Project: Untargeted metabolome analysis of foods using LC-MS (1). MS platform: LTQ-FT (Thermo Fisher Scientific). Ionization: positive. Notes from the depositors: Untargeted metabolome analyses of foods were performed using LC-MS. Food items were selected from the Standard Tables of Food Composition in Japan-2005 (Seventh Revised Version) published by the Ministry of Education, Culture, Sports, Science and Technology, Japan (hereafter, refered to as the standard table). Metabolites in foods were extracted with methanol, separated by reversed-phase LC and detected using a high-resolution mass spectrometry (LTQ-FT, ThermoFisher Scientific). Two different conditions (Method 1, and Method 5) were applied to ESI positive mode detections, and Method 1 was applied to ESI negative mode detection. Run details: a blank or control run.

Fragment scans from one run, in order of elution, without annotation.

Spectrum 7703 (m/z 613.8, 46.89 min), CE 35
273.9 / 38%
290.0 / 56%
495.8 / 41%
497.4 / 100%
511.2 / 75%
591.9 / 28%
595.0 / 91%

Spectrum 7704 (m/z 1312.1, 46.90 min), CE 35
1210.9 / 100%

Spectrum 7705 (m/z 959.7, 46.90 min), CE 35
852.5 / 23%
938.3 / 100%

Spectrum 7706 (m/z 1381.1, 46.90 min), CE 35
693.8 / 27%
746.4 / 100%
887.0 / 25%

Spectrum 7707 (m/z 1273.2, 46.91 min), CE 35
706.1 / 8%
719.9 / 10%
1042.3 / 13%
1079.9 / 9%
1220.8 / 100%
1253.2 / 31%
1254.3 / 9%
1259.5 / 13%

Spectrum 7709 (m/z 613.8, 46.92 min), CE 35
223.6 / 27%
355.4 / 52%
379.5 / 72%
443.8 / 100%
487.1 / 100%
577.1 / 39%
595.2 / 94%

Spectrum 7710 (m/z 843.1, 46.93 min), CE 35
370.9 / 100%

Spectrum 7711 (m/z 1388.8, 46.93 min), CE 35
1018.7 / 44%
1332.1 / 100%

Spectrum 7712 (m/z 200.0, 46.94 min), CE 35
82.8 / 4%
122.0 / 8%
158.9 / 100%
183.1 / 9%
190.4 / 11%

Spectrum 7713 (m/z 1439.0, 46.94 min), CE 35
901.0 / 89%
1366.9 / 100%

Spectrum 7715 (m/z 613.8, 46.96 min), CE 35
452.2 / 18%
567.9 / 100%

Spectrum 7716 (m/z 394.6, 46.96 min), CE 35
151.1 / 14%
211.2 / 25%
235.2 / 38%
261.0 / 45%
268.1 / 25%
283.1 / 38%
295.2 / 48%
307.3 / 37%
328.4 / 100%
337.3 / 24%
345.2 / 31%
359.2 / 58%
376.3 / 20%
377.1 / 79%

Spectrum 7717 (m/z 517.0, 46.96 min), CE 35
371.3 / 64%
383.3 / 100%
398.1 / 80%
434.2 / 14%
436.7 / 17%
470.9 / 56%
497.3 / 51%
498.2 / 26%
499.2 / 63%

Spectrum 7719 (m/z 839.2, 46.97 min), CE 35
550.3 / 19%
780.1 / 24%
810.8 / 38%
820.7 / 100%

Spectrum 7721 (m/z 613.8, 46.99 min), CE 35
235.8 / 100%
490.5 / 82%
533.2 / 71%

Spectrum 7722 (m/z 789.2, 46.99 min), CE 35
516.9 / 20%
519.1 / 59%
604.0 / 31%
736.4 / 100%
763.1 / 34%

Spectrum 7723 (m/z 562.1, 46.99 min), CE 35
198.2 / 100%
263.3 / 97%
517.7 / 82%
518.9 / 40%

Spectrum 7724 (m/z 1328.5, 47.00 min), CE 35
415.0 / 11%
436.2 / 7%
580.1 / 10%
1101.3 / 100%

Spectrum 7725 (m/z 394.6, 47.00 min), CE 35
171.1 / 59%
341.4 / 61%
349.2 / 20%
366.9 / 34%
376.9 / 100%

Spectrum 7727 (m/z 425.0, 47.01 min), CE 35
123.1 / 22%
189.2 / 44%
255.2 / 39%
289.1 / 24%
337.5 / 58%
343.5 / 73%
382.6 / 70%
383.9 / 33%
389.0 / 64%
407.4 / 100%
422.1 / 31%

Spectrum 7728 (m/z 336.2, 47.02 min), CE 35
169.2 / 11%
218.9 / 52%
233.0 / 15%
241.3 / 10%
243.2 / 9%
261.1 / 16%
283.3 / 11%
300.3 / 100%
318.2 / 31%
319.1 / 23%

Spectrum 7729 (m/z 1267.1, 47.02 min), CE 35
354.1 / 84%
857.9 / 100%
1032.9 / 43%
1248.8 / 28%

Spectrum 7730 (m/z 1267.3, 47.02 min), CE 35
435.5 / 100%
493.1 / 36%

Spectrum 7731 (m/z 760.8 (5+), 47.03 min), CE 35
1883.1 / 6%
1891.1 / 11%
1897.9 / 13%
1910.7 / 6%
1916.0 / 5%
1916.6 / 11%
1927.3 / 6%
1930.1 / 8%
1934.9 / 7%
1939.3 / 11%
1958.9 / 8%
1961.1 / 6%
1963.0 / 9%
1963.8 / 100%
1964.4 / 22%
1971.7 / 12%
1975.1 / 8%
1978.3 / 13%
1978.9 / 8%
1981.0 / 7%
1983.4 / 6%
1987.8 / 9%
1988.9 / 9%
1990.8 / 5%
1993.5 / 5%
1995.4 / 5%
1996.6 / 19%
1997.7 / 31%

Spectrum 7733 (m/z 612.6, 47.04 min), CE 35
315.1 / 62%
455.9 / 69%
506.1 / 56%
559.7 / 100%

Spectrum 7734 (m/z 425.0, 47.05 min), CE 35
309.2 / 84%
366.4 / 43%
406.8 / 96%
407.4 / 100%

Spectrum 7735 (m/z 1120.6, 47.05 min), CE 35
435.3 / 100%
624.0 / 78%
990.3 / 74%

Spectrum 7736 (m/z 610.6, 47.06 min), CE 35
479.0 / 91%
567.8 / 100%
573.7 / 74%

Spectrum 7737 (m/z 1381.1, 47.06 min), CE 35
519.4 / 100%

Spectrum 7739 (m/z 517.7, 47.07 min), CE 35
300.3 / 100%

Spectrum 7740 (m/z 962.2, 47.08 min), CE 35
451.0 / 23%
535.7 / 100%
568.5 / 22%
776.7 / 25%
914.1 / 20%

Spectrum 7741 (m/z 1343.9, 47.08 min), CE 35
765.1 / 17%
1037.6 / 100%

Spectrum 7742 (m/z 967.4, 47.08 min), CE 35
896.8 / 19%
898.5 / 29%
905.8 / 100%
925.1 / 31%

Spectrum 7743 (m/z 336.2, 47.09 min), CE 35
123.0 / 5%
128.9 / 12%
142.9 / 19%
149.2 / 7%
201.0 / 4%
242.8 / 7%
249.0 / 20%
251.3 / 5%
260.8 / 20%
286.8 / 54%
299.6 / 15%
301.0 / 40%
318.8 / 100%

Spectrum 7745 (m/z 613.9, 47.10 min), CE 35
414.4 / 47%
439.4 / 32%
568.0 / 96%
573.0 / 36%
593.5 / 100%
596.2 / 82%

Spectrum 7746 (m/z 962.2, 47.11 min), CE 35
477.6 / 100%
736.7 / 83%
846.2 / 33%

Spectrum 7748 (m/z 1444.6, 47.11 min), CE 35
652.8 / 100%
699.3 / 47%
1400.7 / 43%

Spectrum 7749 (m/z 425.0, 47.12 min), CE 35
167.7 / 41%
208.4 / 47%
235.5 / 27%
337.3 / 26%
407.5 / 100%

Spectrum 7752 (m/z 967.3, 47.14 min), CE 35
527.8 / 100%
799.7 / 85%
812.9 / 35%

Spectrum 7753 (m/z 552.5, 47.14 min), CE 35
279.8 / 50%
345.5 / 19%
479.9 / 50%
533.7 / 100%
540.2 / 95%
